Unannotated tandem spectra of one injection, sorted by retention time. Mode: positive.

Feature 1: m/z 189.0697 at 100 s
146.059 ... 100; 170.059 ... 26; 189.071 ... 25; 147.062 ... 20; 178.067 ... 20; 99.116 ... 19; 165.978 ... 18; 125.059 ... 17; 143.999 ... 17; 98.973 ... 17;
179.035 ... 17; 116.949 ... 16; 131.024 ... 16; 144.080 ... 16; 179.198 ... 16; 144.976 ... 15; 163.002 ... 15; 171.039 ... 15; 153.090 ... 14; 84.957 ... 14;
118.067 ... 14; 173.081 ... 14; 170.002 ... 13; 135.964 ... 13; 148.020 ... 13; 117.067 ... 12; 147.960 ... 11; 171.991 ... 11; 147.982 ... 11; 154.972 ... 11;
159.967 ... 10; 148.064 ... 9; 119.065 ... 9; 170.974 ... 9; 143.072 ... 8; 157.909 ... 7

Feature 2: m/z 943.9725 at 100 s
681.371 ... 100; 941.502 ... 97; 615.143 ... 92; 622.182 ... 86; 661.589 ... 81; 790.784 ... 80; 604.875 ... 78; 641.034 ... 78; 633.487 ... 75; 676.543 ... 75;
682.874 ... 75; 848.229 ... 75; 711.013 ... 73; 713.180 ... 73; 758.980 ... 73; 604.963 ... 71; 733.450 ... 70; 339.975 ... 68; 459.489 ... 66; 699.870 ... 66;
928.576 ... 66; 775.762 ... 63; 333.994 ... 58; 817.006 ... 58; 831.319 ... 56; 694.972 ... 53; 829.288 ... 53; 282.141 ... 51; 629.826 ... 51; 913.747 ... 51;
454.961 ... 49; 922.032 ... 49; 922.080 ... 46; 579.239 ... 44; 540.234 ... 22; 835.346 ... 19

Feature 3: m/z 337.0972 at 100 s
225.107 ... 100; 314.201 ... 70; 200.917 ... 63; 301.072 ... 60; 235.111 ... 58; 308.043 ... 58; 221.064 ... 55; 136.070 ... 54; 227.058 ... 53; 269.084 ... 52;
166.094 ... 48; 204.072 ... 47; 188.065 ... 46; 205.105 ... 46; 255.996 ... 40; 317.118 ... 40; 223.096 ... 37; 315.023 ... 31; 293.063 ... 27

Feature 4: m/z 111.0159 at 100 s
91.026 ... 100; 97.028 ... 54; 96.014 ... 51; 88.004 ... 46; 102.134 ... 27; 88.020 ... 26; 109.116 ... 20; 100.009 ... 12

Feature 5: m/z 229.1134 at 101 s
183.113 ... 100; 84.043 ... 48; 118.085 ... 43; 116.067 ... 36; 114.093 ... 34; 119.088 ... 33; 186.956 ... 32; 167.035 ... 25; 202.042 ... 21; 210.156 ... 21;
171.965 ... 21; 97.990 ... 21; 128.050 ... 21; 79.050 ... 20; 215.110 ... 20; 189.123 ... 19; 115.108 ... 19; 204.963 ... 19; 205.066 ... 19; 199.074 ... 18;
115.961 ... 18; 211.110 ... 18; 135.077 ... 17; 144.988 ... 17; 163.941 ... 17; 145.954 ... 16; 204.923 ... 16; 185.159 ... 16; 144.921 ... 16; 146.953 ... 16;
175.016 ... 16; 173.957 ... 15; 86.097 ... 14; 94.064 ... 14; 170.039 ... 14; 84.955 ... 14

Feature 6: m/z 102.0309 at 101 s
88.023 ... 100; 79.016 ... 73; 97.027 ... 58; 91.024 ... 22; 100.031 ... 15; 97.003 ... 10; 90.902 ... 3; 88.104 ... 3; 90.889 ... 2

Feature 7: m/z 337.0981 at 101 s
337.102 ... 100; 223.101 ... 56; 269.045 ... 40; 293.016 ... 36; 335.185 ... 34; 155.109 ... 32; 120.077 ... 31; 199.102 ... 30; 334.209 ... 30; 179.078 ... 29;
191.063 ... 29; 219.054 ... 29; 200.055 ... 28; 206.104 ... 26; 243.871 ... 26; 224.093 ... 25; 225.134 ... 25; 243.038 ... 25; 311.188 ... 25; 188.082 ... 25;
283.068 ... 25; 215.051 ... 24; 221.135 ... 24; 255.074 ... 23; 195.087 ... 23; 286.231 ... 22; 279.141 ... 20; 281.260 ... 17; 321.054 ... 16; 321.218 ... 15;
192.936 ... 11

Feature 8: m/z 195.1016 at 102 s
136.074 ... 100; 191.121 ... 56; 170.104 ... 54; 149.093 ... 46; 161.026 ... 46; 150.054 ... 46; 163.007 ... 44; 125.046 ... 41; 137.078 ... 38; 139.051 ... 38;
82.025 ... 38; 95.084 ... 38; 152.950 ... 30; 136.917 ... 15

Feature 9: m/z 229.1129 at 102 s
229.117 ... 100; 183.110 ... 69; 204.968 ... 21; 118.085 ... 20; 187.923 ... 19; 211.106 ... 18; 163.944 ... 18; 169.090 ... 16; 112.034 ... 15; 116.070 ... 14;
209.187 ... 14; 199.962 ... 14; 118.021 ... 13; 190.079 ... 13; 208.132 ... 13; 216.141 ... 13; 146.955 ... 12; 191.033 ... 12; 197.043 ... 12; 214.990 ... 12;
218.115 ... 12; 146.061 ... 12; 183.069 ... 12; 110.074 ... 12; 157.105 ... 12; 181.057 ... 12; 97.991 ... 11; 169.010 ... 11; 212.128 ... 11; 136.073 ... 11;
140.053 ... 11; 184.117 ... 11; 140.966 ... 11; 212.104 ... 11; 79.020 ... 10; 128.948 ... 10

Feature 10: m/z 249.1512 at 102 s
136.072 ... 100; 229.069 ... 35; 159.957 ... 34; 228.079 ... 34; 114.091 ... 33; 124.042 ... 33; 154.083 ... 26; 149.129 ... 25; 95.084 ... 24; 208.951 ... 22;
233.190 ... 22; 183.923 ... 18; 207.989 ... 18; 139.143 ... 16; 204.226 ... 16; 159.112 ... 15; 206.173 ... 11; 160.945 ... 9; 225.092 ... 5

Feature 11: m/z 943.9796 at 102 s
943.989 ... 100; 589.410 ... 49; 609.888 ... 47; 225.101 ... 46; 590.000 ... 45; 585.951 ... 44; 504.295 ... 42; 684.982 ... 39; 845.658 ... 39; 851.066 ... 39;
702.111 ... 38; 353.880 ... 36; 538.857 ... 36; 183.098 ... 34; 682.958 ... 34; 925.747 ... 33; 488.272 ... 32; 834.019 ... 31; 541.081 ... 30; 689.501 ... 28;
716.592 ... 28; 836.325 ... 27; 790.461 ... 20; 937.331 ... 18; 656.786 ... 12; 335.732 ... 5; 852.153 ... 5

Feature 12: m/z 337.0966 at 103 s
337.100 ... 100; 329.669 ... 66; 223.092 ... 55; 319.099 ... 46; 201.115 ... 43; 192.988 ... 42; 200.058 ... 41; 82.022 ... 39; 313.203 ... 39; 257.102 ... 37;
303.117 ... 37; 291.057 ... 37; 293.169 ... 36; 305.969 ... 36; 306.672 ... 35; 269.029 ... 30; 335.172 ... 30; 183.106 ... 28; 181.068 ... 26; 195.031 ... 19;
118.086 ... 18; 324.400 ... 5

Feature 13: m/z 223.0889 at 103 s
136.012 ... 100; 144.095 ... 100; 182.989 ... 97; 99.052 ... 93; 141.962 ... 87; 181.071 ... 87; 183.098 ... 81; 142.965 ... 80; 167.108 ... 79; 202.135 ... 76;
134.961 ... 74; 223.089 ... 74; 182.904 ... 73; 185.105 ... 71; 177.980 ... 70; 219.027 ... 70; 159.125 ... 69; 165.067 ... 69; 161.130 ... 64; 101.949 ... 63;
92.951 ... 57; 199.071 ... 56; 214.978 ... 54; 155.970 ... 37; 159.970 ... 33; 195.003 ... 26; 181.226 ... 14

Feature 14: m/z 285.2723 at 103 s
234.078 ... 100; 217.070 ... 98; 89.057 ... 97; 239.139 ... 95; 283.172 ... 95; 125.055 ... 93; 283.102 ... 84; 219.968 ... 79; 137.136 ... 78; 209.087 ... 78;
179.993 ... 76; 228.975 ... 76; 163.142 ... 74; 176.851 ... 74; 219.068 ... 74; 225.110 ... 74; 266.099 ... 71; 178.121 ... 67; 254.130 ... 67; 155.143 ... 66;
263.005 ... 62; 267.159 ... 60; 273.079 ... 57; 228.798 ... 55; 239.022 ... 55; 249.051 ... 52; 263.079 ... 40; 192.052 ... 24; 209.766 ... 24

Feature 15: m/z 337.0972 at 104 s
261.068 ... 100; 335.207 ... 77; 254.007 ... 75; 279.194 ... 74; 227.127 ... 70; 205.106 ... 68; 248.003 ... 68; 301.097 ... 66; 120.080 ... 60; 225.143 ... 59;
335.183 ... 59; 223.131 ... 58; 221.011 ... 56; 315.129 ... 56; 223.094 ... 55; 259.171 ... 53; 334.205 ... 51; 335.162 ... 51; 241.007 ... 49; 181.084 ... 45;
257.074 ... 44; 280.066 ... 44; 276.080 ... 41; 299.955 ... 41; 318.225 ... 41; 335.168 ... 34; 208.075 ... 23; 332.211 ... 19

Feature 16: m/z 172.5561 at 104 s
132.001 ... 100; 150.014 ... 71; 143.995 ... 67; 125.984 ... 66; 108.057 ... 46; 142.064 ... 39; 137.054 ... 37; 150.052 ... 36; 129.926 ... 34; 109.067 ... 33;
129.050 ... 33; 155.100 ... 33; 138.051 ... 31; 84.959 ... 29; 112.950 ... 29; 114.089 ... 29; 122.024 ... 28; 164.028 ... 28; 154.119 ... 25; 110.004 ... 24;
150.970 ... 17; 143.825 ... 14; 77.984 ... 4

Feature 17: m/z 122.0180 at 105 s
122.017 ... 100; 100.032 ... 71; 111.038 ... 68; 81.937 ... 64; 91.040 ... 57; 108.857 ... 55; 110.996 ... 55; 84.962 ... 54; 104.004 ... 51; 91.078 ... 50;
102.032 ... 50; 100.015 ... 34; 108.930 ... 21; 102.114 ... 14; 100.095 ... 11

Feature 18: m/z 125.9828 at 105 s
84.960 ... 100; 115.045 ... 39; 88.022 ... 38; 124.031 ... 34; 124.051 ... 33; 92.021 ... 30; 109.063 ... 28; 80.989 ... 22; 110.138 ... 14; 98.957 ... 14

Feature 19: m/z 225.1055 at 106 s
143.961 ... 100; 183.090 ... 73; 141.960 ... 61; 161.972 ... 48; 202.996 ... 43; 114.091 ... 38; 116.973 ... 35; 142.982 ... 35; 141.984 ... 34; 95.084 ... 34;
136.073 ... 32; 85.096 ... 32; 211.998 ... 32; 99.040 ... 30; 164.069 ... 30; 201.058 ... 30; 101.949 ... 29; 113.957 ... 29; 159.965 ... 27; 207.209 ... 27;
165.052 ... 26; 184.981 ... 25; 185.002 ... 25; 184.921 ... 25; 209.009 ... 24; 212.128 ... 24; 207.129 ... 23; 179.118 ... 22; 141.001 ... 20; 157.108 ... 19;
185.145 ... 17; 213.071 ... 13; 137.068 ... 12; 137.106 ... 9

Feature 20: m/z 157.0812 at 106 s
157.082 ... 100; 116.974 ... 86; 106.993 ... 80; 81.069 ... 71; 125.001 ... 70; 139.962 ... 63; 130.997 ... 62; 97.062 ... 54; 146.059 ... 48; 133.055 ... 47;
133.971 ... 37; 100.019 ... 23; 137.099 ... 21

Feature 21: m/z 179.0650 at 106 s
179.067 ... 100; 148.040 ... 74; 135.037 ... 68; 161.054 ... 68; 148.023 ... 66; 132.000 ... 65; 159.015 ... 63; 149.847 ... 61; 143.966 ... 59; 150.010 ... 58;
141.970 ... 55; 95.973 ... 54; 139.971 ... 45; 148.057 ... 43; 124.046 ... 42; 133.104 ... 41; 161.965 ... 40; 149.884 ... 16; 158.854 ... 16

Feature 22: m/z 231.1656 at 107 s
151.012 ... 100; 79.053 ... 92; 167.067 ... 87; 220.068 ... 85; 200.134 ... 84; 185.067 ... 83; 132.096 ... 80; 97.099 ... 79; 198.134 ... 77; 221.103 ... 73;
171.112 ... 72; 197.046 ... 72; 157.098 ... 68; 198.098 ... 68; 213.161 ... 64; 125.097 ... 57; 117.960 ... 55; 203.181 ... 53; 202.059 ... 51; 186.165 ... 48;
195.101 ... 48; 185.156 ... 45; 208.978 ... 45; 161.962 ... 39; 191.102 ... 29; 199.063 ... 20; 200.878 ... 19; 206.062 ... 16

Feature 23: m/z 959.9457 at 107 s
566.991 ... 100; 671.414 ... 87; 801.884 ... 87; 717.595 ... 77; 582.310 ... 75; 353.004 ... 73; 666.308 ... 69; 789.488 ... 66; 658.124 ... 63; 232.079 ... 56;
211.089 ... 55; 814.444 ... 55; 556.030 ... 52; 610.247 ... 51; 670.826 ... 48; 694.019 ... 46; 796.988 ... 45; 925.076 ... 44; 672.905 ... 42; 606.987 ... 39;
791.021 ... 39; 922.034 ... 38; 836.821 ... 37; 586.732 ... 35; 785.724 ... 35; 763.105 ... 34; 919.974 ... 30; 514.433 ... 27

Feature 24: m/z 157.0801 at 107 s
157.083 ... 100; 116.972 ... 32; 140.114 ... 32; 137.997 ... 30; 95.086 ... 28; 121.114 ... 27; 125.006 ... 27; 99.050 ... 26; 147.066 ... 24; 128.946 ... 23;
117.967 ... 23; 139.009 ... 22; 140.001 ... 20; 121.026 ... 20; 139.112 ... 19; 110.067 ... 19; 80.081 ... 3

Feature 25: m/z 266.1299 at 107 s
156.991 ... 100; 230.097 ... 96; 191.033 ... 93; 187.081 ... 84; 247.055 ... 83; 145.103 ... 75; 156.082 ... 74; 166.965 ... 74; 211.170 ... 71; 207.051 ... 68;
250.029 ... 67; 185.067 ... 65; 236.013 ... 65; 242.013 ... 64; 175.119 ... 61; 202.866 ... 58; 227.034 ... 58; 159.175 ... 57; 250.142 ... 55; 243.008 ... 52;
195.131 ... 39; 184.970 ... 33; 136.173 ... 30; 248.072 ... 13

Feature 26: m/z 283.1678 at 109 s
133.083 ... 100; 169.080 ... 89; 132.070 ... 80; 151.075 ... 74; 255.048 ... 72; 112.021 ... 63; 129.098 ... 63; 199.059 ... 62; 210.066 ... 58; 89.056 ... 56;
181.052 ... 53; 249.083 ... 53; 167.178 ... 52; 239.154 ... 52; 179.148 ... 51; 237.213 ... 46; 261.896 ... 43; 177.108 ... 42; 188.932 ... 42; 155.104 ... 40;
243.160 ... 40; 247.126 ... 37; 263.102 ... 37; 216.057 ... 32; 266.099 ... 18; 125.097 ... 17; 223.090 ... 15; 169.044 ... 14; 205.069 ... 10

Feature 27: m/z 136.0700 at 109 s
136.073 ... 100; 83.060 ... 18; 125.030 ... 17; 134.037 ... 13; 127.956 ... 11; 110.054 ... 11; 110.069 ... 10; 109.096 ... 10; 127.064 ... 6

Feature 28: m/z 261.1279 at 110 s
132.103 ... 100; 86.096 ... 37; 203.053 ... 36; 130.050 ... 35; 123.115 ... 34; 203.087 ... 33; 200.951 ... 30; 178.169 ... 29; 231.091 ... 28; 238.121 ... 28;
129.000 ... 28; 133.110 ... 28; 170.117 ... 27; 216.056 ... 27; 200.210 ... 25; 175.058 ... 24; 174.953 ... 23; 186.046 ... 23; 244.118 ... 23; 256.264 ... 23;
198.109 ... 21; 199.990 ... 20; 123.093 ... 15; 208.949 ... 15; 113.056 ... 11; 201.047 ... 10; 238.757 ... 9; 224.770 ... 7; 204.789 ... 3

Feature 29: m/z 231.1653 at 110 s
229.075 ... 100; 144.002 ... 87; 203.030 ... 87; 219.018 ... 85; 213.007 ... 84; 158.963 ... 82; 145.062 ... 76; 178.185 ... 76; 188.117 ... 76; 220.869 ... 75;
180.012 ... 72; 200.055 ... 72; 160.991 ... 69; 181.073 ... 69; 193.974 ... 66; 173.091 ... 64; 207.960 ... 63; 215.928 ... 60; 213.118 ... 54; 169.093 ... 48;
133.101 ... 36; 121.969 ... 16

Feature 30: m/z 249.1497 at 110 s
136.071 ... 100; 209.041 ... 50; 249.151 ... 43; 210.136 ... 38; 230.064 ... 30; 116.104 ... 29; 165.036 ... 28; 141.051 ... 27; 236.077 ... 27; 111.075 ... 25;
213.109 ... 24; 203.135 ... 24; 245.103 ... 24; 117.089 ... 23; 135.831 ... 23; 212.079 ... 23; 243.964 ... 23; 154.084 ... 22; 126.168 ... 20; 137.075 ... 16;
148.993 ... 6; 165.100 ... 6; 198.030 ... 5

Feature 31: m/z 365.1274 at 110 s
321.127 ... 100; 181.076 ... 49; 185.118 ... 47; 233.074 ... 44; 142.055 ... 43; 251.090 ... 43; 239.243 ... 42; 133.062 ... 41; 322.117 ... 40; 313.764 ... 38;
363.161 ... 37; 276.894 ... 35; 191.058 ... 33; 201.058 ... 33; 270.949 ... 33; 226.977 ... 31; 306.063 ... 31; 272.021 ... 30; 273.036 ... 29; 291.060 ... 29;
306.962 ... 25; 320.897 ... 24; 256.009 ... 23; 302.148 ... 22; 201.126 ... 19; 341.257 ... 19; 134.917 ... 15; 328.096 ... 10

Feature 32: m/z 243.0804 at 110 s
223.998 ... 100; 201.143 ... 79; 197.060 ... 72; 185.086 ... 70; 214.153 ... 68; 225.056 ... 62; 132.964 ... 60; 183.103 ... 59; 236.120 ... 57; 175.000 ... 56;
220.009 ... 55; 161.975 ... 54; 219.051 ... 54; 220.047 ... 48; 147.073 ... 47; 146.964 ... 44; 150.008 ... 44; 182.090 ... 44; 221.076 ... 43; 207.137 ... 40;
198.148 ... 39; 201.185 ... 39; 162.903 ... 36; 188.022 ... 33; 210.055 ... 33; 238.023 ... 32; 166.928 ... 20; 233.059 ... 18; 212.056 ... 11

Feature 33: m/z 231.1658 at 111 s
231.167 ... 100; 210.063 ... 29; 214.078 ... 28; 126.981 ... 26; 197.077 ... 26; 133.032 ... 24; 116.070 ... 23; 95.084 ... 22; 132.097 ... 22; 162.010 ... 21;
220.919 ... 21; 105.035 ... 21; 168.085 ... 21; 227.995 ... 21; 120.077 ... 20; 201.027 ... 19; 228.780 ... 17; 198.199 ... 17; 202.067 ... 17; 143.995 ... 15;
171.063 ... 15; 185.164 ... 15; 205.126 ... 13; 213.158 ... 13; 148.057 ... 13; 223.069 ... 11; 209.164 ... 10; 187.923 ... 10; 179.977 ... 10; 189.118 ... 10;
106.846 ... 9; 209.058 ... 9

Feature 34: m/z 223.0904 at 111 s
223.092 ... 100; 181.082 ... 28; 215.054 ... 28; 159.970 ... 27; 141.953 ... 27; 204.089 ... 26; 123.117 ... 25; 136.991 ... 25; 177.049 ... 25; 210.144 ... 24;
207.140 ... 23; 160.987 ... 22; 176.071 ... 22; 205.037 ... 22; 213.048 ... 22; 113.071 ... 22; 200.979 ... 22; 167.098 ... 20; 141.936 ... 20; 205.069 ... 19;
202.011 ... 19; 141.981 ... 19; 199.996 ... 18; 131.002 ... 18; 177.012 ... 18; 113.961 ... 14; 207.063 ... 14; 211.089 ... 13; 101.949 ... 12; 182.114 ... 9;
182.979 ... 7; 129.981 ... 3

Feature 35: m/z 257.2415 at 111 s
257.241 ... 100; 215.139 ... 56; 103.072 ... 53; 210.886 ... 47; 239.138 ... 47; 138.131 ... 44; 217.099 ... 43; 199.040 ... 42; 215.086 ... 41; 117.087 ... 40;
142.174 ... 40; 157.100 ... 40; 197.018 ... 39; 251.024 ... 39; 104.076 ... 36; 114.089 ... 33; 241.159 ... 33; 165.049 ... 32; 133.081 ... 30; 193.093 ... 25;
213.004 ... 15

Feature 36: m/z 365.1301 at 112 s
365.135 ... 100; 321.182 ... 41; 282.955 ... 40; 121.078 ... 35; 279.068 ... 35; 244.001 ... 34; 247.126 ... 34; 237.014 ... 31; 252.075 ... 30; 363.203 ... 30;
303.083 ... 30; 127.010 ... 29; 137.071 ... 29; 167.024 ... 29; 251.046 ... 29; 271.027 ... 28; 348.149 ... 27; 324.157 ... 27; 356.682 ... 27; 174.132 ... 26;
277.080 ... 26; 306.038 ... 26; 181.071 ... 24; 291.192 ... 23; 305.047 ... 23; 333.740 ... 23; 344.164 ... 22; 145.012 ... 21; 307.143 ... 20; 318.204 ... 16;
202.076 ... 14; 309.803 ... 13; 233.087 ... 11; 321.102 ... 10; 336.009 ... 8

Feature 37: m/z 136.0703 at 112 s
119.087 ... 100; 117.089 ... 85; 126.020 ... 85; 109.100 ... 82; 127.052 ... 78; 117.982 ... 71; 114.087 ... 53

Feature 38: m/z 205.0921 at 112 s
188.071 ... 100; 189.072 ... 27; 205.095 ... 24; 144.075 ... 17; 146.062 ... 14; 172.022 ... 13; 95.080 ... 12; 141.953 ... 12; 199.088 ... 12; 184.053 ... 12;
141.090 ... 11; 124.966 ... 11; 186.953 ... 10; 145.141 ... 10; 181.055 ... 10; 85.058 ... 10; 187.128 ... 10; 145.948 ... 10; 130.054 ... 9; 159.020 ... 9;
147.068 ... 9; 145.082 ... 9; 159.087 ... 9; 132.075 ... 9; 193.099 ... 8; 180.985 ... 7; 115.037 ... 3; 160.993 ... 3

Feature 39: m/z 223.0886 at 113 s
203.047 ... 100; 208.084 ... 99; 162.068 ... 94; 170.961 ... 90; 112.045 ... 86; 161.094 ... 86; 159.969 ... 84; 167.067 ... 81; 189.137 ... 81; 165.082 ... 80;
212.993 ... 80; 101.943 ... 79; 111.048 ... 77; 199.091 ... 76; 123.095 ... 74; 164.071 ... 70; 95.080 ... 67; 193.110 ... 67; 97.970 ... 64; 181.923 ... 64;
199.063 ... 63; 154.005 ... 60; 198.956 ... 59; 207.060 ... 57; 181.087 ... 54; 130.063 ... 50; 205.123 ... 50; 183.063 ... 49; 210.214 ... 24; 190.080 ... 21;
201.149 ... 21

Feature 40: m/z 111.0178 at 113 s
88.022 ... 100; 91.008 ... 61; 98.009 ... 57; 89.001 ... 56; 77.993 ... 48; 79.020 ... 48; 88.003 ... 47; 97.027 ... 45; 99.014 ... 45; 82.020 ... 43;
91.027 ... 41; 97.001 ... 40; 87.002 ... 31; 100.031 ... 31; 100.955 ... 29; 99.932 ... 10

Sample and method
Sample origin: Homo sapiens
Mass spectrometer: maXis
Study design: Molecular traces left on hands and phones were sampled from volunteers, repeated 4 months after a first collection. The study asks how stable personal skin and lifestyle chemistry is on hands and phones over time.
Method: maXis Impact, ESI positive
Material: hand skin swab
Extract: ethanol-water (1:1)
Time: 4 months after first collection (Time2)
Project: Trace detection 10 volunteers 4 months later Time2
